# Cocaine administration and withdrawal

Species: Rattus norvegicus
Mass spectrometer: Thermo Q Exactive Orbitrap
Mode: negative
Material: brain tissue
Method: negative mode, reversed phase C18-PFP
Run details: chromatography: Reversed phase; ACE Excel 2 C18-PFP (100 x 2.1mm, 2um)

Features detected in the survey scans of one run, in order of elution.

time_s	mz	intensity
333	921.2	1.8e4
333	844.5	1.6e4
333	698.7	1.5e4
333	939.3	1.5e4
333	894.8	1.1e4
333	324.6	1.0e4
333	567.9	8.9e3
333	626.3	8.4e3
333	938.1	7.0e3
333	583.7	5.0e4
333	341.2	2.9e4
333	555.5	1.9e4
333	941.5	1.4e4
333	591.1	1.3e4
333	465.4	1.1e4
333	707.4	1.0e4
333	424.8	1.0e4
333	814.8	8.3e3
333	455.4	7.9e3
333	690.2	7.1e3
334	394.3	5.1e4
334	632.9	4.5e4
334	558.4	3.0e4
334	227.2	2.1e4
334	464.3	2.0e4
334	607.0	1.7e4
334	641.9	2.7e4
334	671.8	2.7e4
334	159.1	2.5e4
334	958.3	2.4e4
334	654.5	2.0e4
334	143.2	1.9e4
334	766.7	1.9e4
334	89.0	1.6e4
334	721.8	1.6e4
334	885.2	1.3e4
334	169.2	1.0e4
334	375.3	1.0e4
334	763.4	5.1e4
334	840.5	4.4e4
334	479.4	3.5e4
334	461.1	3.3e4
334	417.4	3.2e4
334	93.1	3.2e4
334	101.0	3.1e4
334	911.2	3.1e4
334	653.5	2.8e4
334	632.4	2.6e4
334	702.6	1.9e4
334	239.2	1.7e4
334	442.2	1.7e4
334	490.8	1.7e4
334	821.9	1.7e4
334	361.2	1.5e4
334	827.5	1.4e4
334	564.9	1.2e4
335	416.3	3.9e4
335	498.2	3.6e4
335	536.5	3.5e4
335	920.7	2.0e4
335	121.0	1.7e4
335	439.4	1.5e4
335	113.0	1.4e4
335	705.6	1.4e4
335	525.6	1.3e4
335	197.2	1.1e4
335	450.9	1.0e4
335	905.6	7.5e3
335	672.7	4.8e4
335	975.3	4.6e4
335	314.5	4.2e4
335	402.4	3.7e4
335	347.4	3.5e4
335	448.5	2.7e4
335	677.9	2.3e4
335	839.6	2.3e4
335	574.7	2.2e4
335	999.6	2.0e4
335	906.3	1.8e4
335	962.6	1.8e4
336	587.4	3.1e4
336	225.2	2.7e4
336	682.4	2.4e4
336	687.2	1.8e4
336	837.6	1.8e4
336	667.6	1.4e4
336	406.2	1.4e4
336	459.6	4.7e4
336	395.1	4.4e4
336	337.3	4.2e4
336	656.4	3.7e4
336	277.4	3.3e4
336	717.2	3.3e4
336	729.8	2.8e4
336	343.1	2.3e4
336	526.4	2.2e4
336	922.1	2.0e4
336	449.2	1.6e4
336	623.9	1.4e4
336	167.1	9.0e3
336	686.8	4.9e4
336	908.8	4.4e4
336	539.1	3.5e4
336	721.4	2.7e4
336	360.3	2.1e4
336	954.6	2.0e4
336	927.4	2.0e4
336	852.0	1.7e4
336	870.1	1.5e4
336	341.5	1.5e4
336	742.5	1.0e4
336	137.0	8.3e3
336	698.2	8.2e3
336	179.1	7.0e3
337	731.9	4.0e4
337	701.8	3.3e4
337	646.6	3.1e4
337	792.3	2.6e4
337	668.9	2.3e4
337	956.3	2.0e4
337	929.3	2.0e4
337	424.6	2.0e4
337	399.0	1.9e4
337	942.0	1.9e4
337	381.1	4.5e4
337	535.8	2.6e4
337	844.2	2.1e4
337	183.1	1.6e4
337	500.5	1.4e4
337	671.3	1.4e4
337	842.8	1.3e4
337	932.9	1.3e4
337	85.1	1.1e4
337	726.7	9.9e3
337	226.2	7.3e3
338	323.0	2.7e4
338	674.4	2.2e4
338	683.3	1.9e4
338	548.2	1.7e4
338	542.2	1.7e4
338	774.3	1.3e4
338	848.5	1.3e4
338	691.5	1.2e4
338	628.4	1.1e4
338	400.0	1.1e4
338	644.4	1.0e4
338	755.4	6.5e3
338	714.4	4.6e4
338	415.1	4.0e4
338	577.5	3.4e4
338	661.9	3.1e4
338	633.7	2.7e4
338	912.4	1.5e4
338	799.2	1.2e4
338	793.1	9.0e3
338	743.6	8.2e3
338	412.6	6.3e3
338	889.3	4.5e4
338	684.0	2.8e4
338	661.5	2.7e4
338	945.6	2.3e4
338	461.5	2.1e4
338	369.4	1.6e4
338	848.0	1.1e4
338	762.7	1.0e4
338	898.1	1.0e4
338	326.5	8.3e3
339	355.1	4.9e4
339	280.3	2.4e4
339	916.2	2.2e4
339	903.3	2.1e4
339	922.8	2.1e4
339	902.4	2.0e4
339	855.5	1.9e4
339	771.8	1.7e4
339	641.0	1.7e4
339	959.6	1.6e4
339	905.4	1.4e4
339	952.0	1.3e4
339	371.0	1.0e4
339	711.6	8.6e3
339	995.3	8.6e3
339	263.2	8.3e3
339	670.6	7.7e3
339	622.4	6.3e3
339	354.6	4.0e4
339	502.4	3.2e4
339	883.7	2.2e4
339	980.4	1.6e4
339	810.7	1.6e4
339	666.8	1.4e4
339	987.1	1.4e4
339	828.5	1.2e4
339	506.4	1.2e4
339	627.4	1.1e4
339	692.5	1.1e4
339	699.7	9.4e3
339	694.6	8.7e3
339	739.7	7.1e3
340	658.7	4.1e4
